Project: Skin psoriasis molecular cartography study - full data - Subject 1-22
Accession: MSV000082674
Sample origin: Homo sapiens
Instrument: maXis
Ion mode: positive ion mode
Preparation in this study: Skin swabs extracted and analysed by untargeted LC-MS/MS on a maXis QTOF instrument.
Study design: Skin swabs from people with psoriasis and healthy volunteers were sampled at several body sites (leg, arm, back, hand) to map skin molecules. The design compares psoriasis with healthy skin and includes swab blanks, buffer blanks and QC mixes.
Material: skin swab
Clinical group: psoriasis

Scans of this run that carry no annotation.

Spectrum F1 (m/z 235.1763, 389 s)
**++++ (> 50 %)** 86.0970
**++ (5–20 %)** 218.0693

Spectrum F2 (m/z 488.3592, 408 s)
**++++ (> 50 %)** 470.3435, 488.3629
**+++ (20–50 %)** 341.3051, 391.3383, 204.0870, 471.3512, 133.0869, 130.0509, 89.0589, 222.0953, 102.0564
**++ (5–20 %)** 352.3114, 207.1092, 371.2252, 392.3563, 159.0694, 279.2088, 117.0945, 472.2943, 486.5174, 165.0928, 286.0402, 365.1528, 472.3594, 223.0969, 443.1955, 453.3395, 368.3130

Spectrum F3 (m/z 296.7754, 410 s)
**++++ (> 50 %)** 198.1864
**+++ (20–50 %)** 197.2017
**++ (5–20 %)** 296.7787, 170.1855, 199.1866, 163.1491, 171.1927
**+ (≤ 5 %)** 181.1572, 95.0857, 109.1062, 93.0686, 97.1040, 101.0583, 141.1683, 107.0817, 149.1362, 111.0800, 287.7732, 257.1181, 288.2867, 83.0844, 195.1858, 213.1020, 241.1140, 295.2251, 97.0627, 180.1705, 279.2367

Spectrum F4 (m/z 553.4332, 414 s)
**++++ (> 50 %)** 177.1119, 553.4252
**+++ (20–50 %)** 371.2272, 133.0851, 283.1797, 291.2119, 239.1519, 255.2283, 271.2642, 211.0461, 228.2424, 270.8311, 115.0781, 267.1796, 397.2480, 89.0644, 173.1233
**++ (5–20 %)** 183.2115, 176.1416, 183.0984, 200.8605, 233.1720, 189.0448, 455.2862, 367.2637, 368.2506, 547.3691, 510.4095

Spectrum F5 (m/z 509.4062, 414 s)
**++++ (> 50 %)** 177.1136, 509.4116
**+++ (20–50 %)** 105.0713, 133.0838, 221.1338, 271.2593, 327.1990, 227.2481, 490.2369, 268.1472, 489.3708, 106.0747
**++ (5–20 %)** 341.2973, 135.0983, 415.3607, 184.1426, 105.0461, 417.3411, 161.1160, 267.2713, 189.1534, 205.1427, 168.0453, 249.1048, 366.2743, 183.2090, 349.1826, 255.2293

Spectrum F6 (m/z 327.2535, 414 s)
**++++ (> 50 %)** 127.1110, 309.2803, 97.1005, 111.1148, 278.1135, 271.0914, 282.2821, 251.2389, 325.2315
**+++ (20–50 %)** 151.9168, 308.3069, 268.9680
**++ (5–20 %)** 153.8359

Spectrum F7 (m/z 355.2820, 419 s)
**++++ (> 50 %)** 355.2806
**++ (5–20 %)** 331.2985
**+ (≤ 5 %)** 99.0636, 332.3027, 313.2888, 97.1027, 295.2775, 349.3132, 77.0029, 330.2953, 117.0771, 121.0709, 293.0237, 95.0163, 333.1963, 333.2887, 337.2733, 353.2793

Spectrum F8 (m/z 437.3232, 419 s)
**++++ (> 50 %)** 437.3214
**++ (5–20 %)** 421.3488
**+ (≤ 5 %)** 239.1452, 377.3348, 339.2955, 354.2583, 170.0428, 113.1293, 413.2755, 402.2720, 340.2863, 390.3133, 323.2097, 417.3346, 418.3330, 422.3731, 267.2295, 419.2506, 240.1515, 371.1717, 165.0831, 432.0583, 272.2606

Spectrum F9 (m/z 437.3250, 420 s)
**++++ (> 50 %)** 437.3224
**+ (≤ 5 %)** 339.3073, 223.0226, 316.1266, 175.1490, 170.0425, 189.0993, 241.1592, 307.2628, 294.0853, 421.3559, 89.0594

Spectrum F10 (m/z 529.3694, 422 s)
**++++ (> 50 %)** 529.3652
**++ (5–20 %)** 424.3854, 87.0446, 178.1103, 384.2115, 344.9581, 133.0854, 177.1120
**+ (≤ 5 %)** 271.0995, 295.1568, 157.1188, 267.1729, 482.1909, 496.3480, 215.9414, 391.3033, 211.1314, 159.1108, 439.2906, 390.2431, 89.0578, 443.0612

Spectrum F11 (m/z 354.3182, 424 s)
**++++ (> 50 %)** 354.3216, 331.3029
**+++ (20–50 %)** 313.2909, 332.3091, 350.3158
**++ (5–20 %)** 245.2324, 95.0170, 121.0704, 165.1250, 349.3079, 259.2376, 97.0985, 314.2914, 139.0755, 117.0736, 277.2022, 334.0749, 337.3036, 315.3110, 97.0674, 131.0847, 333.3019, 313.2532, 101.0406, 99.0606
**+ (≤ 5 %)** 274.2634, 295.2758, 259.1500

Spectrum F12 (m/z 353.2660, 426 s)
**++++ (> 50 %)** 353.2622
**+++ (20–50 %)** 331.2996
**++ (5–20 %)** 332.3019, 117.0721
**+ (≤ 5 %)** 313.3157, 112.1201, 149.1006, 313.2919, 140.0703, 306.2830, 243.0843, 349.3087, 314.2786, 295.2873, 169.1987, 334.2465, 335.2949

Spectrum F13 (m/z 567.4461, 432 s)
**++++ (> 50 %)** 567.4415
**+++ (20–50 %)** 89.0622, 283.2653, 371.2246, 221.1426, 133.0869, 285.2737, 177.1114
**++ (5–20 %)** 117.0882, 353.2192, 329.3055, 523.4124, 283.1758, 479.4014, 142.1737, 91.0660, 241.2482, 239.1629, 328.2029, 331.3160, 97.0631, 197.2281, 266.1680, 252.1426, 361.2383, 134.0939, 235.1296, 233.1265

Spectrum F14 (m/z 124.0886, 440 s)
**++++ (> 50 %)** 124.0870
**++ (5–20 %)** 123.1030, 124.0369

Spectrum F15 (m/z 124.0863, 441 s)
**++++ (> 50 %)** 124.0880
**+++ (20–50 %)** 124.0396
**++ (5–20 %)** 123.0886
**+ (≤ 5 %)** 124.1230

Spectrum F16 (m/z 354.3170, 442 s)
**++++ (> 50 %)** 331.3007, 354.3217
**+++ (20–50 %)** 313.2957
**++ (5–20 %)** 332.3016, 139.1460, 117.0803, 219.1937, 245.2407, 177.1418, 295.2788, 287.0235, 103.0601, 177.0929, 147.0954, 303.2890, 351.3325
**+ (≤ 5 %)** 333.3095, 203.1830, 336.3051, 349.9549, 288.2591, 252.2032, 314.2832, 350.3296, 352.3255, 111.1097, 265.1916, 333.7274

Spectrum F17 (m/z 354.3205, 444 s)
**++++ (> 50 %)** 331.3014, 354.3187
**+++ (20–50 %)** 332.3089, 313.2924
**++ (5–20 %)** 117.0728, 349.3085, 189.1270, 333.3011, 336.1520, 101.0441, 167.1760, 97.0482, 115.0635, 85.0428, 211.0454, 251.2691, 111.1234, 275.1785
**+ (≤ 5 %)** 131.0868, 335.2954, 292.9847

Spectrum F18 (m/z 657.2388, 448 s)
**++++ (> 50 %)** 657.2383
**+++ (20–50 %)** 177.1135, 133.0925
**++ (5–20 %)** 117.0928, 221.1303, 291.2293, 175.1349, 126.0631, 265.1680, 166.0908, 89.0629, 271.1538
**+ (≤ 5 %)** 485.3726, 159.0999, 209.0771, 162.9881, 310.1934, 155.1029, 235.1513, 285.1271, 283.2528, 149.0434, 286.1308, 87.0459, 200.1092, 389.2668, 176.1348, 655.4836

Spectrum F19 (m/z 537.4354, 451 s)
**++++ (> 50 %)** 537.4274
**+++ (20–50 %)** 177.1139, 283.2624, 327.2009, 133.0874, 535.3416, 131.0715, 89.0618, 363.7919, 299.2960, 125.1337
**++ (5–20 %)** 259.1670, 222.1387, 87.0467, 300.2870, 309.1979, 211.2417, 284.2707, 535.4402, 130.0879, 501.4423, 250.9081, 264.1686, 155.1812, 169.0382, 371.1074, 268.1463, 212.0452

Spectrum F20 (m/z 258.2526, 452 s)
**++++ (> 50 %)** 258.2487
**+++ (20–50 %)** 201.1953, 127.1155, 185.1166, 101.0560, 97.1021, 83.0521, 173.1534, 159.1359
**++ (5–20 %)** 219.1987

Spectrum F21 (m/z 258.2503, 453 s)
**++++ (> 50 %)** 258.2495
**+++ (20–50 %)** 82.0775, 172.1729, 85.1027, 167.0883, 240.1011
**++ (5–20 %)** 177.1646

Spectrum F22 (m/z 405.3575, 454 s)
**++++ (> 50 %)** 195.1252, 405.3627
**++ (5–20 %)** 133.0839, 177.1146, 233.2267, 189.1089, 271.1145, 201.0379, 89.0656, 300.2971, 265.0186, 317.3004, 187.1489, 196.1296
**+ (≤ 5 %)** 139.1859

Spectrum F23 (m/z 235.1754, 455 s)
**++++ (> 50 %)** 235.1771
**+++ (20–50 %)** 86.0966

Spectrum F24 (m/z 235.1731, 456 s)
**++++ (> 50 %)** 86.0960
**+++ (20–50 %)** 193.1005

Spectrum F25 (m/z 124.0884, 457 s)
**++++ (> 50 %)** 124.0864
**++ (5–20 %)** 123.0962
**+ (≤ 5 %)** 124.0429, 123.9623

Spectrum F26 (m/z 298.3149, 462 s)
**++++ (> 50 %)** 124.0748, 254.2767, 257.2416, 256.2563

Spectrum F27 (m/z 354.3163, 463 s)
**++++ (> 50 %)** 354.3169, 331.3022
**+++ (20–50 %)** 313.2946, 332.3021
**++ (5–20 %)** 349.3123, 147.0798, 168.0418, 295.2884, 77.0024, 99.0646, 350.3292
**+ (≤ 5 %)** 121.0654, 155.1752, 98.0450, 137.0844, 117.0704, 233.1967, 168.0667, 291.1844, 224.0951, 230.1422, 314.2859, 261.2248, 251.2757, 333.3030, 296.2841, 115.0583, 125.0765

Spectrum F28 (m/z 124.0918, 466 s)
**++++ (> 50 %)** 124.0866
**++ (5–20 %)** 124.0360
**+ (≤ 5 %)** 123.0849

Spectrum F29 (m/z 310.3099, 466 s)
**++++ (> 50 %)** 310.3077
**++ (5–20 %)** 293.2814, 81.0688, 275.2775, 100.0759, 181.1913, 125.1377, 156.1354, 167.1854, 169.0484, 291.2678, 219.2088, 163.1484, 251.1664, 168.0374, 184.1732, 276.2765, 308.0854
**+ (≤ 5 %)** 177.1609, 235.1346, 212.2090, 195.1694, 263.1999, 267.2661, 185.1847, 240.2273, 294.2707

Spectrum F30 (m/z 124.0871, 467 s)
**++++ (> 50 %)** 124.0864
**++ (5–20 %)** 124.0374
**+ (≤ 5 %)** 123.0951

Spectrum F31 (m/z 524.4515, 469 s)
**++++ (> 50 %)** 507.4233, 524.4468, 508.4254
**++ (5–20 %)** 177.1135, 95.0475, 225.0635, 522.5981, 163.1011, 127.0047, 123.0383, 311.3022, 134.0912, 315.3134, 133.0857, 195.1168, 179.0724, 313.3079, 284.1740, 90.0651, 311.2469, 511.7639, 419.3706, 283.1776, 213.1647, 221.1437, 305.2063, 381.2049, 509.4358

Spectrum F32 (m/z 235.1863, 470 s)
**++++ (> 50 %)** 86.0944

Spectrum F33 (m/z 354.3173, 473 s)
**++++ (> 50 %)** 354.3177, 331.3059
**+++ (20–50 %)** 332.3073
**++ (5–20 %)** 131.0882, 314.2989, 313.3029, 113.0786, 349.3216, 233.0269, 295.2822, 121.0689, 95.0178, 103.0654, 111.1184, 147.0833, 184.8972, 161.1401, 159.1189, 265.2539, 331.7073, 352.1588, 101.0442, 251.2835, 307.3057
**+ (≤ 5 %)** 163.1193, 145.1053, 303.2855, 253.2883

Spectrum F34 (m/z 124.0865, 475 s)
**++++ (> 50 %)** 124.0876
**++ (5–20 %)** 124.0390

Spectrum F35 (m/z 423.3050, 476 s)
**++++ (> 50 %)** 423.3066
**++ (5–20 %)** 133.1028, 165.1288, 321.1605, 111.0760, 365.2967, 257.2300, 115.0629, 254.1087, 297.2481, 403.2682
**+ (≤ 5 %)** 376.1740, 163.1486

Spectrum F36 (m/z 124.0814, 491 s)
**++++ (> 50 %)** 124.0871
**++ (5–20 %)** 124.0375
**+ (≤ 5 %)** 123.0921, 123.9015, 123.9640

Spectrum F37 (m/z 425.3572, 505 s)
**++++ (> 50 %)** 425.3590
**++ (5–20 %)** 324.3189, 184.8899, 295.2308
**+ (≤ 5 %)** 423.3529, 339.3717, 261.1767, 251.0517, 279.1899, 200.0986, 312.2293, 213.1695, 325.1578, 225.9973, 423.1926

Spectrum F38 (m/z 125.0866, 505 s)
**++++ (> 50 %)** 97.0639

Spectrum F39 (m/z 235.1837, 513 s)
**++++ (> 50 %)** 235.1806
**++ (5–20 %)** 86.0963
**+ (≤ 5 %)** 87.0975, 176.0798

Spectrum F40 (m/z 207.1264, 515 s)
**++++ (> 50 %)** 165.1098, 207.1238, 166.0985
**+++ (20–50 %)** 191.0972, 190.0940, 124.0919, 125.0685
**++ (5–20 %)** 189.1002, 167.1675

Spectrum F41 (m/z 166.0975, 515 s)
**++++ (> 50 %)** 166.0955
**+++ (20–50 %)** 124.0860
**+ (≤ 5 %)** 121.0881

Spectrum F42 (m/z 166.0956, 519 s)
**++++ (> 50 %)** 166.0971
**+++ (20–50 %)** 124.0857
**+ (≤ 5 %)** 156.9743

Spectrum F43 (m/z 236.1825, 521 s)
**++++ (> 50 %)** 236.1836, 86.0966
**++ (5–20 %)** 177.1099, 135.0429

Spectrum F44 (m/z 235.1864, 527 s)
**++++ (> 50 %)** 86.0957
**+++ (20–50 %)** 87.1012

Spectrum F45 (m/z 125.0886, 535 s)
**++++ (> 50 %)** 125.0853
**++ (5–20 %)** 107.0619

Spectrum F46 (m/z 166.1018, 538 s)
**++++ (> 50 %)** 166.0986
**++ (5–20 %)** 124.0863
**+ (≤ 5 %)** 125.0816, 120.0827, 84.0446, 123.0804, 123.0946

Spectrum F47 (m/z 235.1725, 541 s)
**++++ (> 50 %)** 86.0973
**++ (5–20 %)** 105.0019, 147.0148, 176.0848, 199.0704, 87.1012, 174.0997

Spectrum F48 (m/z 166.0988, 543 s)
**++++ (> 50 %)** 166.0975
**+++ (20–50 %)** 124.0889
**+ (≤ 5 %)** 125.0686, 126.0763, 138.0576, 148.0847

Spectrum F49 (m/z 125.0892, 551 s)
**++++ (> 50 %)** 120.0341

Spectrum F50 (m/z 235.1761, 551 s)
**++++ (> 50 %)** 86.0964
**+++ (20–50 %)** 107.9677
**++ (5–20 %)** 191.0219, 150.0860, 192.1015
**+ (≤ 5 %)** 169.0273

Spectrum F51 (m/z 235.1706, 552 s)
**++++ (> 50 %)** 86.0964
**++ (5–20 %)** 192.0901, 177.0922
**+ (≤ 5 %)** 176.0345
